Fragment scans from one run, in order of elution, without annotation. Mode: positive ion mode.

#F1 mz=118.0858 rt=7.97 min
x = np.array([84.018, 104.941, 118.089])
intensity = np.array([32, 31, 999])

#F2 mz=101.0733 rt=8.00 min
x = np.array([83.084, 101.074])
intensity = np.array([133, 999])

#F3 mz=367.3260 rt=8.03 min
x = np.array([121.105, 124.086, 149.066, 184.876, 184.897, 211.093, 212.062, 237.115, 243.102, 277.153, 290.199, 307.150, 309.198, 326.132, 365.088, 365.143, 365.198, 367.327])
intensity = np.array([84, 62, 64, 54, 64, 64, 49, 45, 39, 54, 60, 37, 39, 41, 52, 453, 133, 999])

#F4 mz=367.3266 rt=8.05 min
x = np.array([99.049, 123.041, 137.063, 162.026, 181.091, 221.130, 243.097, 248.245, 253.107, 286.820, 301.685, 308.833, 310.190, 318.813, 329.252, 365.144, 365.239, 367.324])
intensity = np.array([37, 31, 33, 40, 79, 41, 49, 32, 41, 32, 56, 31, 32, 47, 41, 349, 32, 999])

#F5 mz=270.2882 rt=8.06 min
x = np.array([82.946, 123.119, 137.059, 148.091, 172.027, 185.086, 217.196, 226.242, 230.140, 231.153, 243.166, 251.132, 252.157, 253.186, 270.286])
intensity = np.array([39, 69, 45, 153, 54, 45, 56, 47, 210, 64, 54, 52, 45, 43, 999])

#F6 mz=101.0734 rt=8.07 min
x = np.array([83.089, 98.008, 101.074])
intensity = np.array([53, 88, 999])

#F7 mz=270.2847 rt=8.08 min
x = np.array([82.030, 85.099, 107.060, 113.035, 124.087, 134.997, 148.063, 150.077, 172.062, 190.122, 200.950, 214.083, 230.146, 231.067, 231.135, 237.285, 243.133, 270.285])
intensity = np.array([46, 46, 65, 63, 36, 46, 40, 46, 46, 40, 42, 40, 122, 42, 55, 51, 46, 999])

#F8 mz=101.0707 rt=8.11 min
x = np.array([83.089, 101.073])
intensity = np.array([53, 999])

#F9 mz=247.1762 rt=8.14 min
x = np.array([107.976, 124.090, 125.077, 125.093, 189.003, 189.112, 191.125, 204.133, 205.150, 206.156, 215.932, 231.147, 247.177])
intensity = np.array([58, 999, 77, 160, 114, 61, 52, 74, 83, 108, 105, 61, 65])

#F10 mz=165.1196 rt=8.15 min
x = np.array([103.056, 107.064, 122.104, 123.015, 124.090, 137.070, 137.110, 138.092, 140.975, 147.074, 148.092])
intensity = np.array([65, 54, 78, 54, 999, 60, 70, 75, 41, 132, 119])

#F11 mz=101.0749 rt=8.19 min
x = np.array([83.081, 98.010, 101.073])
intensity = np.array([95, 142, 999])

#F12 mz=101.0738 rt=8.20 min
x = np.array([100.113, 101.073, 101.102])
intensity = np.array([107, 999, 53])

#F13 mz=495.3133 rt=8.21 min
x = np.array([87.976, 99.082, 134.104, 155.014, 158.965, 162.908, 165.169, 173.031, 232.082, 294.943, 322.368, 337.118, 354.737, 411.987, 419.263, 471.832, 493.584, 495.309])
intensity = np.array([94, 73, 94, 94, 76, 101, 87, 111, 104, 83, 142, 80, 83, 83, 111, 87, 80, 999])

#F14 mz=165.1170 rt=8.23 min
x = np.array([84.041, 107.062, 119.975, 123.095, 124.091, 125.075, 131.065, 137.087, 138.096, 148.096])
intensity = np.array([116, 172, 60, 109, 999, 322, 60, 88, 74, 126])

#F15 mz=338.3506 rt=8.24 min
x = np.array([95.087, 111.120, 112.127, 114.095, 116.111, 125.102, 139.110, 142.122, 143.131, 149.135, 163.150, 170.045, 173.906, 211.109, 303.313, 304.319, 322.297, 338.352])
intensity = np.array([89, 95, 71, 145, 89, 101, 71, 68, 154, 74, 95, 83, 74, 71, 98, 133, 83, 999])

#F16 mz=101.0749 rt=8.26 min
x = np.array([83.085, 98.011, 101.073])
intensity = np.array([210, 77, 999])

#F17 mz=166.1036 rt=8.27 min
x = np.array([84.045, 85.044, 107.088, 123.997, 124.090, 125.076, 126.068, 148.089, 166.103])
intensity = np.array([66, 32, 44, 40, 745, 36, 31, 72, 999])

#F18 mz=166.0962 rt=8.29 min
x = np.array([84.045, 124.091, 125.093, 151.130])
intensity = np.array([52, 999, 42, 42])

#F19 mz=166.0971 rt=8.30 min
x = np.array([84.047, 107.065, 124.090, 125.075, 126.074, 148.089, 166.101])
intensity = np.array([174, 52, 978, 162, 45, 47, 999])

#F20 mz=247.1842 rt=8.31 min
x = np.array([87.977, 95.959, 124.090, 125.089, 126.086, 146.080, 148.068, 169.095, 191.016, 229.121])
intensity = np.array([55, 51, 999, 161, 42, 73, 84, 51, 57, 51])

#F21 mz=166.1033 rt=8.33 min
x = np.array([84.047, 107.062, 121.064, 124.090, 125.082, 166.101])
intensity = np.array([35, 57, 35, 848, 173, 999])

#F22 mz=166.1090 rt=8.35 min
x = np.array([83.063, 124.059, 124.090, 125.092, 148.088, 150.072])
intensity = np.array([66, 61, 999, 55, 100, 46])

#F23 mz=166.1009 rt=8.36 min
x = np.array([84.017, 84.048, 107.062, 124.090, 125.095, 126.073, 148.087, 166.102])
intensity = np.array([31, 29, 52, 723, 54, 29, 98, 999])

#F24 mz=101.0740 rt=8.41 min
x = np.array([83.085, 98.013, 101.073])
intensity = np.array([50, 42, 999])

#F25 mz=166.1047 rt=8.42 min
x = np.array([81.043, 84.041, 107.064, 123.076, 124.091, 125.091, 148.090, 166.102])
intensity = np.array([31, 24, 26, 29, 540, 66, 35, 999])

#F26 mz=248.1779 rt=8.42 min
x = np.array([80.949, 107.972, 108.060, 124.092, 125.095, 145.946, 148.094, 149.099, 165.122, 183.073, 189.073, 189.125, 206.150, 231.950])
intensity = np.array([48, 66, 45, 999, 182, 43, 73, 61, 114, 52, 52, 118, 77, 59])

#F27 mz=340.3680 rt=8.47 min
x = np.array([85.100, 88.077, 114.099, 130.964, 152.051, 211.123, 221.814, 240.087, 265.087, 265.143, 275.006, 280.136, 282.034, 315.172, 321.329, 338.113, 338.351, 340.364])
intensity = np.array([32, 36, 29, 28, 31, 38, 38, 34, 42, 32, 39, 32, 38, 55, 38, 69, 69, 999])

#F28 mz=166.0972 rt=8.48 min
x = np.array([124.056, 124.089, 125.074, 125.093, 148.089, 166.100])
intensity = np.array([43, 999, 52, 125, 189, 823])

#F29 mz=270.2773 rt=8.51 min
x = np.array([120.047, 148.087, 162.154, 184.897, 194.091, 214.125, 230.145, 231.124, 270.281])
intensity = np.array([63, 68, 58, 75, 43, 40, 166, 50, 999])

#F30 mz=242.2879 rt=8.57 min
x = np.array([106.945, 159.091, 199.104, 201.081, 214.091, 216.183, 226.070, 242.287])
intensity = np.array([95, 78, 69, 72, 69, 88, 75, 999])

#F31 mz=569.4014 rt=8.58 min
x = np.array([81.031, 128.946, 157.103, 175.140, 186.125, 200.968, 226.949, 232.073, 233.175, 248.159, 255.156, 282.284, 295.859, 302.703, 313.198, 473.475, 515.332, 566.622])
intensity = np.array([508, 475, 835, 638, 475, 573, 753, 508, 999, 458, 770, 491, 491, 458, 508, 524, 557, 720])

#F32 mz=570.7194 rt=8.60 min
x = np.array([81.030, 99.087, 115.073, 131.033, 137.059, 184.889, 204.032, 228.817, 229.153, 244.168, 267.170, 300.306, 352.807, 419.195, 487.319, 527.371, 568.566, 570.715])
intensity = np.array([66, 71, 75, 91, 62, 85, 64, 73, 143, 197, 106, 108, 79, 77, 69, 66, 233, 999])

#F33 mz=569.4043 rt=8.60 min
x = np.array([81.031, 126.025, 128.956, 168.990, 184.888, 186.123, 226.951, 227.180, 244.138, 248.158, 267.079, 283.275, 285.247, 300.269, 301.304, 317.891, 400.817, 567.364])
intensity = np.array([414, 293, 303, 454, 696, 999, 383, 363, 363, 303, 293, 494, 414, 484, 303, 303, 303, 303])

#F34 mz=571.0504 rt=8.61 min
x = np.array([81.032, 101.067, 109.102, 117.089, 186.122, 215.132, 233.177, 246.073, 247.836, 267.174, 273.698, 310.236, 352.801, 371.234, 568.516, 568.569, 569.302, 571.053])
intensity = np.array([111, 55, 49, 69, 73, 67, 75, 57, 49, 53, 69, 50, 53, 63, 57, 154, 53, 999])

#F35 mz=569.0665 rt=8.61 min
x = np.array([81.029, 90.976, 118.094, 182.137, 200.953, 205.005, 215.145, 226.950, 244.165, 247.830, 278.829, 309.338, 310.310, 364.252, 389.255, 488.669, 566.558, 567.563])
intensity = np.array([651, 359, 427, 382, 337, 337, 438, 528, 999, 674, 359, 382, 460, 382, 494, 471, 539, 438])

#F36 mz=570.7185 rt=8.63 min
x = np.array([81.030, 117.090, 175.133, 184.890, 186.123, 215.147, 233.172, 234.177, 244.164, 247.832, 273.189, 282.276, 300.288, 331.729, 545.363, 563.375, 568.561, 570.719])
intensity = np.array([40, 139, 67, 55, 199, 74, 47, 42, 85, 55, 49, 64, 54, 39, 69, 49, 123, 999])

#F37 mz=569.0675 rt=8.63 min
x = np.array([81.030, 82.034, 117.088, 166.098, 175.098, 175.134, 186.126, 215.148, 243.156, 267.178, 273.184, 299.306, 305.875, 364.250, 505.343, 560.852, 561.316, 566.616])
intensity = np.array([275, 237, 999, 212, 219, 356, 275, 337, 219, 200, 387, 200, 200, 200, 256, 287, 237, 250])

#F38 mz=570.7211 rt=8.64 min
x = np.array([81.031, 117.092, 157.104, 175.134, 186.124, 215.149, 233.170, 234.172, 254.294, 264.268, 273.187, 282.278, 291.217, 313.210, 409.782, 447.299, 568.566, 570.721])
intensity = np.array([101, 143, 60, 107, 102, 50, 108, 36, 34, 39, 40, 41, 39, 34, 36, 33, 76, 999])

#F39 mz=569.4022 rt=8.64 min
x = np.array([81.030, 119.091, 157.127, 186.126, 215.148, 233.174, 244.164, 273.188, 291.218, 302.219, 313.205, 325.223, 351.735, 360.767, 414.251, 538.694, 565.689, 569.399])
intensity = np.array([865, 805, 492, 969, 999, 656, 626, 641, 999, 731, 790, 612, 537, 686, 507, 567, 656, 835])

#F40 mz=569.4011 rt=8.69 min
x = np.array([81.032, 117.092, 147.020, 164.086, 175.130, 263.183, 267.178, 270.199, 282.272, 301.295, 310.319, 328.222, 389.244, 447.292, 539.260, 563.378, 567.610, 567.874])
intensity = np.array([725, 999, 438, 397, 452, 410, 575, 410, 452, 944, 479, 479, 780, 520, 424, 753, 479, 493])

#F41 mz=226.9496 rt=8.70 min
x = np.array([90.977, 100.909, 106.038, 108.986, 109.072, 125.091, 158.965, 163.968, 167.081, 167.104])
intensity = np.array([999, 59, 68, 55, 65, 94, 208, 78, 72, 68])

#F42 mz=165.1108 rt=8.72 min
x = np.array([81.048, 82.026, 83.059, 124.087, 125.071, 125.091, 148.089, 149.073, 165.115])
intensity = np.array([59, 55, 42, 999, 91, 84, 292, 55, 498])

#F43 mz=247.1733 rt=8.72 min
x = np.array([124.087, 148.084, 165.113])
intensity = np.array([999, 51, 102])

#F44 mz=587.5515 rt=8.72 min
x = np.array([80.948, 127.072, 187.126, 282.276, 284.810, 299.138, 300.150, 301.160, 301.207, 343.167, 361.209, 369.915, 420.780, 425.754, 476.330, 543.987, 545.364, 587.543])
intensity = np.array([80, 68, 91, 75, 134, 120, 66, 94, 91, 141, 66, 66, 63, 82, 70, 75, 66, 999])

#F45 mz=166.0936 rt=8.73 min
x = np.array([84.044, 124.053, 124.088, 125.084, 148.089])
intensity = np.array([40, 70, 999, 123, 154])

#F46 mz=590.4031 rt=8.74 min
x = np.array([81.029, 101.070, 117.092, 162.913, 184.011, 184.893, 215.147, 233.173, 244.172, 248.154, 309.107, 343.162, 587.424, 587.488, 587.550, 588.433, 588.554, 590.400])
intensity = np.array([142, 75, 195, 66, 63, 102, 66, 66, 81, 63, 69, 164, 112, 76, 999, 83, 560, 748])

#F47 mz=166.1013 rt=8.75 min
x = np.array([83.061, 84.049, 107.060, 108.047, 122.086, 124.087, 125.082, 126.084, 127.004, 148.089, 149.085, 166.098])
intensity = np.array([42, 29, 79, 37, 29, 655, 123, 35, 27, 98, 39, 999])

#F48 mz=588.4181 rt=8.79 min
x = np.array([81.028, 117.094, 175.136, 180.107, 186.125, 215.145, 244.168, 273.182, 311.212, 343.161, 350.811, 365.145, 448.327, 539.288, 585.444])
intensity = np.array([341, 492, 515, 507, 999, 452, 571, 293, 285, 674, 285, 317, 357, 285, 460])

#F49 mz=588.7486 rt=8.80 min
x = np.array([81.031, 99.078, 117.091, 157.118, 175.133, 186.123, 215.147, 233.183, 244.168, 267.169, 305.880, 313.196, 343.167, 369.241, 371.251, 429.281, 562.361, 575.513])
intensity = np.array([358, 279, 999, 169, 397, 818, 326, 169, 216, 181, 173, 169, 354, 165, 169, 256, 169, 193])

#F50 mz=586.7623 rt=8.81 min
x = np.array([81.030, 117.090, 175.130, 186.124, 215.144, 226.947, 226.970, 228.813, 233.026, 244.168, 247.831, 466.316, 472.269, 552.545, 554.379, 584.734])
intensity = np.array([503, 622, 437, 999, 582, 304, 278, 278, 218, 384, 457, 232, 238, 258, 265, 311])

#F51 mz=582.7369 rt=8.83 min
x = np.array([81.031, 87.040, 109.070, 117.090, 137.018, 148.050, 165.171, 184.074, 186.125, 233.174, 244.168, 263.962, 273.153, 291.221, 297.134, 371.212, 525.359, 579.654])
intensity = np.array([737, 309, 285, 999, 301, 301, 317, 285, 571, 452, 420, 500, 293, 412, 333, 278, 333, 325])

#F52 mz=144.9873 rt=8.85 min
x = np.array([121.965, 131.963])
intensity = np.array([999, 110])

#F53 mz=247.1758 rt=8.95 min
x = np.array([80.949, 107.064, 124.088, 125.094, 146.103, 148.090, 164.085, 165.113, 203.102, 207.138, 231.152])
intensity = np.array([78, 46, 999, 159, 40, 123, 40, 62, 43, 58, 43])

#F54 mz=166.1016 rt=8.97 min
x = np.array([84.060, 107.059, 124.086, 125.073, 125.085, 148.085, 166.099])
intensity = np.array([29, 26, 614, 75, 99, 46, 999])

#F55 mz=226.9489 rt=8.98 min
x = np.array([90.977, 117.978, 143.060, 149.076, 156.983, 158.967, 183.150, 184.987, 189.117, 211.117])
intensity = np.array([999, 65, 74, 77, 87, 285, 56, 68, 74, 90])

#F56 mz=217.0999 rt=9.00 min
x = np.array([80.946, 82.919, 82.944, 90.979, 98.008, 119.074, 124.088, 157.135, 165.104])
intensity = np.array([999, 227, 409, 647, 363, 307, 397, 284, 182])

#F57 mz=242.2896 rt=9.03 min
x = np.array([85.101, 107.960, 132.043, 136.088, 140.039, 184.890, 186.112, 191.119, 210.227])
intensity = np.array([568, 363, 477, 477, 613, 862, 726, 408, 999])

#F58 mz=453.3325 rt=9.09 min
x = np.array([80.947, 144.989, 147.014, 187.035, 188.041, 195.973, 197.078, 205.049, 216.807, 216.923, 216.983, 236.192, 255.925, 335.138, 337.861, 451.195, 451.350, 453.331])
intensity = np.array([89, 66, 79, 504, 195, 76, 89, 76, 105, 122, 76, 82, 76, 73, 89, 96, 69, 999])

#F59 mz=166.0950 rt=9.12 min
x = np.array([83.059, 124.087, 125.075, 148.089, 149.097, 166.099])
intensity = np.array([36, 749, 101, 86, 42, 999])

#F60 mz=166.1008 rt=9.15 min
x = np.array([84.045, 107.061, 124.087, 125.081, 166.099])
intensity = np.array([38, 70, 831, 88, 999])

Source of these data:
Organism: Homo sapiens
Instrument: impact
This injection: method: C18 reverse phase, ESI positive, Maxis Impact HD; clinical group: healthy; extract: ethanol-water (9:1); time: day 6; material: feces
Study: Malawi Legume Study
Keywords: Stool, metabolomics
